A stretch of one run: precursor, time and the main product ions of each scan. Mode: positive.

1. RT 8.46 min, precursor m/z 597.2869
211.0225  82, 280.0868  122, 351.1047  86,
353.1738  243, 361.1427  188, 410.0164  198,
416.2976  88, 417.7459  90, 438.1553  81,
439.2145  110, 440.1240  108, 452.1595  74,
453.1342  469, 463.2007  274, 464.2375  80,
471.2210  78, 478.1032  99, 490.1601  122,
492.1311  91, 497.0285  136, 504.3811  96,
509.2435  999, 510.1545  124, 511.1696  118,
515.2114  122, 534.2775  150, 536.2617  439,
537.2250  351, 551.2441  125, 553.2031  139,
560.2938  97, 566.2559  84, 578.2217  252,
579.2313  296, 580.2379  189, 581.2640  85

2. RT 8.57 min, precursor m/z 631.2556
283.1640  106, 365.2438  41, 377.0893  145,
409.1989  48, 425.2062  504, 426.1823  120,
427.1940  68, 441.2999  70, 443.2339  478,
444.2204  82, 453.1621  317, 454.1486  80,
469.2603  63, 471.1448  166, 487.1681  155,
488.1317  54, 569.1865  95, 585.1110  52,
587.1521  132, 612.4378  46, 613.1601  999,
614.1398  250, 615.1597  65

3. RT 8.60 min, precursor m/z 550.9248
225.1121  92, 271.1304  318, 272.1336  88,
281.1006  76, 289.1179  370, 309.1370  58,
378.3994  64, 386.0854  96, 387.2877  59,
393.2397  74, 397.1540  235, 405.1488  67,
406.2662  85, 415.1741  999, 416.2001  439,
417.0532  114, 431.2034  77, 433.1788  326,
450.2531  74, 451.0311  71, 453.2207  113,
487.1120  89, 489.1288  70, 493.1495  73,
503.2866  73, 504.2093  58, 509.2033  62,
512.2736  70, 514.8839  87, 515.1668  84,
528.3274  66, 531.1497  205, 532.0488  99,
532.2645  72, 533.2191  493, 534.1896  170

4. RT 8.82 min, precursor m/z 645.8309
213.0714  47, 335.1916  466, 353.1868  152,
353.9844  45, 354.9179  48, 365.7110  44,
386.3921  76, 386.7883  115, 489.2279  58,
493.2614  78, 507.2442  87, 509.2615  999,
510.2354  289, 511.1817  50, 523.2313  78,
611.2963  65, 629.3357  172

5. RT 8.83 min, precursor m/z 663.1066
229.0164  81, 351.1575  999, 352.1888  174,
370.0212  46, 371.2311  74, 371.9799  81,
372.4549  100, 372.7413  69, 373.1183  55,
373.6819  47, 374.1364  55, 375.1745  52,
379.1017  43, 383.9213  63, 405.0192  277,
405.4072  395, 406.2527  99, 525.2115  98,
645.4027  120

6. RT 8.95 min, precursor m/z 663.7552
333.1917  60, 349.1333  51, 351.1584  999,
352.1827  156, 353.1653  53, 369.0835  79,
370.2044  76, 370.8082  106, 371.2145  60,
372.4262  84, 374.0891  62, 375.2502  52,
384.3639  73, 404.7639  92, 405.2812  296,
406.4434  47, 487.1912  62, 503.2332  49,
509.1683  116, 523.2001  48, 525.2339  543,
526.2451  337, 527.2533  117, 539.2117  71,
543.3632  63, 551.2440  151, 552.2604  56,
564.1896  67, 607.2821  52, 619.3024  51,
643.0494  64, 643.2903  48, 644.4996  97,
645.3278  184, 646.2506  142, 647.2753  204

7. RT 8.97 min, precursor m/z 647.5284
333.1992  51, 335.2018  113, 339.1282  74,
353.1781  219, 354.2243  83, 355.2753  67,
369.1637  105, 399.2021  59, 475.3192  57,
493.2686  327, 494.2591  107, 505.2734  80,
507.3380  80, 509.2579  999, 510.2260  280,
511.2997  54, 523.2535  402, 524.2677  135,
525.1978  42, 611.3226  45, 629.3603  215,
630.3661  77, 631.4056  76

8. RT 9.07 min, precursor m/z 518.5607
184.0482  999, 500.2488  984, 501.2751  246

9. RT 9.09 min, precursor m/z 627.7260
315.1502  179, 333.1385  999, 334.1010  117,
363.3923  73, 363.8957  86, 384.3541  109,
384.7195  55, 409.1487  101, 597.1929  73,
609.0394  44

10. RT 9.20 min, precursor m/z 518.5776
184.0690  344, 500.2894  999, 501.2674  286

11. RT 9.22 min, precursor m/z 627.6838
353.1224  77, 354.1742  94, 496.3387  178,
497.3267  47, 509.2720  218, 510.2807  999,
511.2657  204

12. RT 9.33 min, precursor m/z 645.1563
329.1751  48, 330.1024  114, 331.1118  57,
337.1894  43, 353.1454  119, 455.2329  122,
456.2680  171, 457.2554  146, 469.1633  144,
486.2280  51, 488.2628  52, 502.1260  51,
507.2603  110, 508.3332  44, 509.2652  999,
510.2356  208, 517.1575  41, 599.2656  81,
608.2409  53, 613.1310  78, 625.2853  170,
626.2002  174, 627.1772  127, 628.3730  52,
643.2161  221

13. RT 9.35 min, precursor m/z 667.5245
229.0266  58, 247.0632  47, 353.2030  999,
354.2316  146, 408.0666  86, 525.2633  47,
649.3120  156, 650.3507  58

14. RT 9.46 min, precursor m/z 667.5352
228.9092  68, 335.0827  90, 350.0968  71,
353.1783  999, 354.1861  246, 365.1897  77,
371.3023  71, 372.7554  92, 374.7968  76,
404.8098  95, 407.4911  162, 407.9122  155,
440.1913  87, 453.1659  110, 479.2173  74,
481.1548  238, 481.3177  111, 520.1782  81,
525.2600  204, 540.1268  79, 569.2000  86,
591.3231  131, 592.2450  70, 607.2435  134,
625.0682  67, 631.2151  83, 636.0848  69,
644.9602  83, 647.8865  145, 648.3114  136,
649.3172  365, 650.2195  217, 651.4012  86,
655.0848  89, 665.3632  462, 665.5905  124

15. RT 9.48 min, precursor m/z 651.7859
337.2697  91, 339.1423  173, 353.1094  286,
355.1721  310, 356.2211  136, 358.2839  114,
367.1969  249, 368.8920  103, 369.1921  172,
370.1304  109, 373.2332  83, 383.1700  177,
389.2516  89, 399.1334  81, 477.3109  149,
478.2759  131, 483.1518  98, 491.3111  461,
492.2918  282, 495.3170  359, 497.2409  105,
507.3039  347, 508.3031  167, 509.3052  343,
510.2866  83, 525.2444  858, 526.2798  365,
559.2719  104, 615.3660  258, 616.4442  175,
617.3529  172, 631.8938  93, 632.3351  267,
633.3581  999, 634.3282  310, 635.3580  315

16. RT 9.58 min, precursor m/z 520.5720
184.0454  999, 185.0247  59, 502.3039  800,
503.2504  223

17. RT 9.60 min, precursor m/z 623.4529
351.1093  71, 369.1098  451, 370.1148  69,
405.1599  70, 423.1995  999, 424.1644  181,
441.1486  138, 477.2207  433, 478.2637  105,
495.2220  469, 496.2043  109, 551.1962  710,
552.1475  156, 569.1732  762, 570.2441  152,
601.2313  58, 602.1591  43, 603.2185  82

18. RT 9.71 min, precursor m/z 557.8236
185.1571  98, 199.1156  100, 223.1248  161,
279.2631  189, 284.2612  86, 295.2609  89,
310.2415  125, 335.4107  90, 371.1631  160,
377.3736  115, 383.3277  143, 391.3071  96,
397.3185  82, 401.3015  94, 405.2551  163,
409.2853  135, 410.2986  88, 415.2239  82,
419.3538  259, 423.3118  230, 428.3270  91,
429.3215  155, 433.3850  255, 437.4763  98,
445.2708  136, 451.4228  115, 453.3374  91,
459.2287  133, 473.2828  222, 502.3594  105,
503.3616  414, 521.4163  974, 522.4312  519,
523.5050  153, 539.3827  999, 540.4429  513

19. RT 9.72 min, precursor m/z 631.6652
202.1779  45, 317.2144  278, 334.3569  53,
335.1765  997, 335.8655  47, 336.1760  214,
337.6942  55, 339.0514  106, 345.3883  96,
354.2256  70, 356.0240  53, 357.3116  79,
361.3754  62, 362.0568  78, 362.4146  63,
363.2878  70, 364.0211  66, 365.1930  121,
365.7921  394, 366.1861  379, 379.7723  53,
386.0592  99, 386.8358  190, 387.1198  98,
389.3384  58, 513.0223  50, 587.0891  53,
595.2697  264, 612.6136  58, 613.2297  999,
613.7817  56, 614.2006  70, 615.2233  105,
615.4838  102

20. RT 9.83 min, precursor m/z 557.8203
169.1356  167, 211.1582  72, 229.1453  411,
269.1473  75, 271.1041  110, 279.0887  74,
283.1686  79, 293.2177  78, 307.1669  95,
313.2380  83, 325.2724  81, 337.1227  81,
337.3380  70, 343.2212  69, 371.2423  999,
395.2799  97, 401.3470  80, 409.2956  197,
415.1902  310, 416.1553  91, 419.3221  75,
423.3795  111, 427.2359  86, 445.2565  142,
473.3532  168, 493.3001  74, 499.1735  124,
500.2996  104, 501.3227  69, 521.4186  482,
522.3942  117, 538.3309  237, 539.3557  788,
539.8959  102, 540.3444  327, 541.2712  269

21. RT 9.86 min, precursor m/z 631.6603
317.1982  86, 335.1815  440, 336.1634  88,
353.1359  48, 365.0304  45, 365.3972  40,
365.8513  157, 366.3023  116, 386.0637  49,
386.9558  48, 594.3508  42, 595.3180  329,
596.2601  121, 611.3650  87, 612.4029  131,
613.2458  999, 614.2437  256, 615.3033  95

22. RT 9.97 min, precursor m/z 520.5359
184.0570  507, 242.0762  40, 384.1155  44,
407.2356  43, 432.1593  41, 435.1894  265,
448.3272  668, 461.2468  43, 474.1492  58,
476.1818  238, 478.3094  52, 479.1472  82,
501.1773  87, 502.3097  999, 503.2810  371,
504.1864  309, 504.3399  54

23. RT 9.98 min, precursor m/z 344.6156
102.1081  385, 118.0809  62, 120.1054  965,
121.0880  63, 240.2509  104, 268.2255  67,
298.2653  58, 300.3353  999, 301.3286  189

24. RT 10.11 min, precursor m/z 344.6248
102.0805  184, 105.0391  118, 120.0453  354,
163.0520  780, 177.1159  138, 195.9592  122,
240.2302  698, 241.2737  198, 243.0528  142,
246.9592  174, 268.3029  136, 282.0218  216,
282.9280  134, 284.1799  206, 285.0850  161,
289.0484  289, 289.2104  239, 290.3344  151,
300.2227  999, 301.3605  270, 302.1465  118,
307.0841  125, 327.1521  269, 329.2081  321,
330.1467  201, 333.0221  135

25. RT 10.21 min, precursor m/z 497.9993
184.0251  259, 236.1198  57, 478.3194  999,
479.3068  269, 480.3469  558, 481.3817  128

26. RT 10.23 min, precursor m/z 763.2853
337.1033  52, 423.1166  79, 424.1394  68,
441.1312  130, 465.1374  99, 491.0738  64,
491.2437  51, 492.1300  44, 495.1592  61,
545.2649  43, 546.6472  46, 557.0930  47,
563.1630  163, 618.0665  45, 629.2079  50,
635.4419  59, 644.0540  55, 658.9916  44,
664.2417  59, 665.2869  59, 681.3472  56,
691.2366  315, 692.1500  66, 699.4293  91,
717.2546  71, 719.2958  999, 720.3161  311,
721.2877  94, 725.3088  52, 728.1030  57,
729.2512  42, 743.1724  104, 743.4172  47,
744.3644  153, 745.3727  58, 746.3427  48

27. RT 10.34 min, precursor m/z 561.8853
287.2088  101, 291.1894  105, 293.1354  138,
305.1690  102, 307.2666  215, 319.2876  170,
321.1930  98, 353.3322  101, 399.3391  162,
400.3884  121, 403.2896  168, 405.3880  176,
413.4572  249, 417.4170  336, 418.3626  120,
419.3319  229, 420.4300  114, 427.3713  131,
431.4165  897, 432.3529  226, 433.3992  490,
434.4396  174, 435.3482  250, 445.3734  461,
446.3934  146, 447.4861  117, 449.4414  303,
459.4772  91, 463.3003  131, 507.4904  198,
517.1282  113, 525.4025  999, 526.4818  640,
543.4088  922, 544.3978  381, 545.5367  140

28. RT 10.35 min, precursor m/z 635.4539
337.1917  191, 367.7094  66, 368.0135  49,
368.3745  168, 599.3553  930, 600.2676  274,
616.2787  63, 617.3166  999, 618.3252  248

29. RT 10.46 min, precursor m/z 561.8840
294.3124  136, 308.2670  136, 333.2657  173,
347.2147  120, 399.2713  201, 403.1619  111,
409.2305  124, 413.4300  268, 414.1874  111,
417.3948  363, 418.3307  120, 419.3828  270,
420.3598  123, 427.3422  223, 429.4426  123,
431.4388  391, 432.3503  219, 433.4669  410,
435.3585  215, 445.4193  405, 446.4413  114,
447.3317  216, 449.3108  135, 457.1993  110,
464.3851  144, 500.2686  121, 501.1826  181,
502.2035  208, 507.4176  164, 517.0637  371,
519.2148  158, 525.4192  999, 526.4058  246,
543.4944  994, 544.4204  736, 545.2506  249

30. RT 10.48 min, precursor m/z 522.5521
184.0572  258, 504.2862  999, 505.2693  270

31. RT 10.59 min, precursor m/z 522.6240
184.0306  229, 305.1006  254, 503.0873  53,
503.2752  99, 504.3051  999, 505.3409  263,
506.3498  72

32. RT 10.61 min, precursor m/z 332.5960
135.0840  49, 163.0713  45, 206.0600  44,
207.8975  57, 240.2858  999, 241.2274  45,
246.9379  41, 260.8975  44, 262.1780  41,
269.1467  70, 276.1465  44, 312.9607  55,
320.1465  61, 330.9801  100

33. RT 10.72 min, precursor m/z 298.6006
117.1152  122, 138.1783  78, 139.1150  105,
163.0846  72, 179.0549  129, 183.0097  395,
193.0529  57, 201.1468  180, 209.1110  220,
237.7721  105, 243.0907  884, 252.2091  43,
253.1160  102, 260.3032  483, 262.2086  84,
268.2859  180, 271.2719  50, 279.1765  999,
280.1483  503

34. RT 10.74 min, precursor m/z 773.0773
443.1912  70, 483.3852  41, 507.2698  97,
514.1918  48, 685.3281  160, 686.3088  74,
742.4935  54, 743.5021  44, 752.5378  999,
753.5110  579, 754.5189  156, 755.5039  566,
756.5056  101, 771.4365  375

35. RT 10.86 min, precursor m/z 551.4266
186.1101  54, 199.0964  230, 200.0409  54,
213.0035  48, 215.0705  105, 236.0695  681,
238.0274  197, 242.9657  54, 271.0900  203,
287.0786  342, 287.2425  42, 294.1047  517,
303.1383  63, 314.1787  44, 329.0844  48,
331.1741  133, 360.9907  45, 425.1631  967,
426.1633  113, 439.2971  55, 465.1825  999,
466.2381  251, 467.2614  50, 471.0887  46,
474.3706  44, 480.1798  51, 493.2686  45,
509.7420  65, 520.1469  62, 532.2749  53,
533.3970  52

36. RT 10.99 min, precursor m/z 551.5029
199.0613  95, 236.0592  642, 237.0620  99,
238.0933  279, 271.1521  192, 273.1107  819,
287.0968  458, 294.0918  444, 299.1431  959,
300.1958  261, 331.1877  185, 343.1742  576,
344.0910  167, 349.1229  506, 350.0798  191,
351.1236  98, 354.1303  96, 373.2561  98,
392.0805  90, 393.1258  794, 394.2148  192,
395.1248  174, 411.2564  89, 424.3019  81,
425.2128  999, 426.2153  161, 465.1989  888,
466.2208  239, 467.2677  82, 473.2256  80,
505.3321  99, 531.2973  145, 532.1627  111,
533.1710  218, 534.2168  144, 535.2800  78

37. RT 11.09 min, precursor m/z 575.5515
455.3194  999, 456.2808  219, 471.2890  40,
495.2715  212, 496.2751  59

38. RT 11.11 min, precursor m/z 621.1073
499.3244  999, 500.3359  371, 501.3658  74,
539.3314  107, 619.2487  266

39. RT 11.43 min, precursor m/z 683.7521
251.0743  42, 287.0171  49, 395.2696  247,
419.2514  318, 420.2523  59, 455.2243  764,
456.2161  172, 479.2561  272, 480.2402  91,
563.2876  88, 579.3051  80, 580.2976  56,
623.3256  999, 624.3193  394, 625.3400  45

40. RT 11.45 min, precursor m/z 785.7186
229.0823  467, 337.1781  364, 353.1241  186,
371.2267  122, 413.1997  200, 489.1367  220,
521.2749  127, 523.2976  143, 539.3350  143,
555.0846  116, 565.3278  549, 566.2546  247,
581.2771  206, 582.2699  159, 583.2065  179,
597.2375  105, 599.3016  214, 600.4679  127,
601.3165  123, 611.3169  104, 614.2509  113,
701.3493  124, 707.3484  139, 725.2977  115,
747.4875  999, 748.3848  213, 748.5761  156,
749.1431  123, 749.5034  325, 765.2375  109,
766.1708  124, 766.4919  239, 767.3955  658,
768.0870  216, 768.3787  505, 774.6721  149

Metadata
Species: Fungi
Instrument: amaZon X
Preparation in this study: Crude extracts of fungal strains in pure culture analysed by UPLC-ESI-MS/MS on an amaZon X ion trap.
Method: UPLC-ESI-MS/MS, amaZon X
Setting: root endosphere isolate
Material: crude extract of pure fungal culture
Dataset: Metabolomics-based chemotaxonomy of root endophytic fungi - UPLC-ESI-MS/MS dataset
